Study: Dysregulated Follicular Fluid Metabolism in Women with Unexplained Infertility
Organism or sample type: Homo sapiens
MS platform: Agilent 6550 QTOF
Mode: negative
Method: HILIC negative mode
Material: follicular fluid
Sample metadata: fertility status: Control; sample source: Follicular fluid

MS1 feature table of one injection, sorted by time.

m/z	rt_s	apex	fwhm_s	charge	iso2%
172.8879	1202	4.6e2	5	-	-
226.9262	1202	4.4e2	27	-	-
634.0878	1202	3.2e2	15	-	-
187.8484	1202	3.0e2	12	-	-
239.9019	1203	9.4e2	106	-	-
102.9098	1203	6.2e2	29	-	-
220.8107	1203	5.1e2	12	-	-
172.8672	1203	4.1e2	8	-	-
163.9405	1203	3.5e2	8	-	-
250.8588	1204	7.5e2	50	-	-
151.9208	1204	6.7e2	9	-	-
316.8733	1204	5.5e2	22	-	-
328.8795	1204	4.2e2	5	-	-
182.9536	1204	4.1e2	64	-	-
196.9413	1204	3.8e2	12	-	-
170.9460	1204	3.8e2	6	-	-
249.8467	1204	3.3e2	15	-	-
220.8475	1205	9.1e2	19	-	-
228.8493	1205	8.1e2	12	-	-
338.9061	1205	7.9e2	15	-	-
184.9467	1205	6.5e2	14	-	-
160.8984	1205	6.0e2	9	-	-
318.8148	1205	5.3e2	14	-	-
130.8882	1205	4.5e2	45	-	-
202.9167	1205	4.5e2	13	-	-
262.8526	1205	3.3e2	11	-	-
310.8808	1206	7.4e2	12	-	-
182.8598	1206	5.7e2	32	-	-
217.8500	1207	7.9e2	9	-	-
128.8903	1207	5.8e2	10	-	-
138.9159	1207	5.3e2	14	-	-
181.8384	1208	5.5e2	68	-	-
190.8565	1208	5.4e2	16	-	-
336.9000	1208	5.1e2	24	-	-
133.0127	1208	4.9e2	13	-	-
256.9531	1208	3.9e2	22	-	-
113.0241	1208	3.6e2	9	-	-
224.8398	1208	3.1e2	11	-	-
231.8611	1209	5.9e2	12	-	-
117.9341	1209	4.5e2	50	-	-
343.0709	1209	4.0e2	23	-	-
264.9915	1209	3.6e2	12	-	-
201.1013	1209	3.6e2	13	-	-
342.9689	1209	3.4e2	7	-	-
374.8840	1209	2.8e2	12	-	-
136.9112	1211	8.3e2	12	-	-
338.9027	1211	7.9e2	13	-	-
225.8965	1211	4.9e2	9	-	-
320.8523	1211	3.8e2	8	-	-
206.9719	1212	8.1e2	29	-	-
222.8434	1212	7.9e2	18	-	-
203.0811	1212	7.6e2	34	-	-
120.9364	1212	5.9e2	28	-	-
310.8242	1212	5.7e2	10	-	-
204.8888	1212	5.1e2	11	-	-
418.6046	1212	4.9e2	48	-	-
137.0249	1212	3.7e2	11	-	-
248.9080	1212	3.4e2	13	-	-
165.8998	1213	5.5e2	13	-	-
169.0119	1213	3.4e2	6	-	-
112.9349	1214	5.2e2	9	-	-
267.8480	1214	4.8e2	21	-	-
263.8434	1215	7.3e2	6	-	-
311.8824	1215	5.7e2	13	-	-
186.9395	1215	3.7e2	9	-	-
296.8109	1215	3.6e2	19	-	-
143.8872	1216	6.7e2	15	-	-
178.8637	1216	6.1e2	93	-	-
126.8811	1216	5.8e2	41	-	-
160.9761	1216	4.1e2	13	-	-
228.8494	1217	7.9e2	25	-	-
230.9551	1217	7.1e2	27	-	-
193.8604	1217	5.1e2	37	-	-
162.8951	1217	4.8e2	19	-	-
247.0432	1217	3.3e2	16	-	-
373.9009	1217	3.0e2	9	-	-
231.8669	1218	7.3e2	5	-	-
180.9004	1218	7.1e2	46	-	-
200.8555	1218	4.4e2	7	-	-
362.0497	1219	8.3e2	94	-	-
292.8338	1219	4.4e2	12	-	-
296.9795	1219	3.2e2	9	-	-
210.9968	1220	7.1e2	9	-	-
554.1222	1220	6.2e2	35	-	-
170.9879	1220	5.2e2	10	-	-
337.9061	1220	4.2e2	10	-	-
217.8547	1223	7.7e2	22	-	-
168.9485	1223	6.1e2	44	-	-
317.8280	1223	5.9e2	34	-	-
278.9175	1223	5.4e2	18	-	-
335.9280	1223	4.3e2	23	-	-
247.8508	1223	4.0e2	15	-	-
114.9375	1223	3.8e2	9	-	-
294.8858	1223	3.4e2	11	-	-
277.9210	1223	2.9e2	8	-	-
265.8487	1224	8.5e2	12	-	-
217.8481	1224	7.4e2	16	-	-
322.8457	1224	3.7e2	13	-	-
113.0230	1224	3.3e2	7	-	-
143.8649	1225	7.9e2	37	-	-
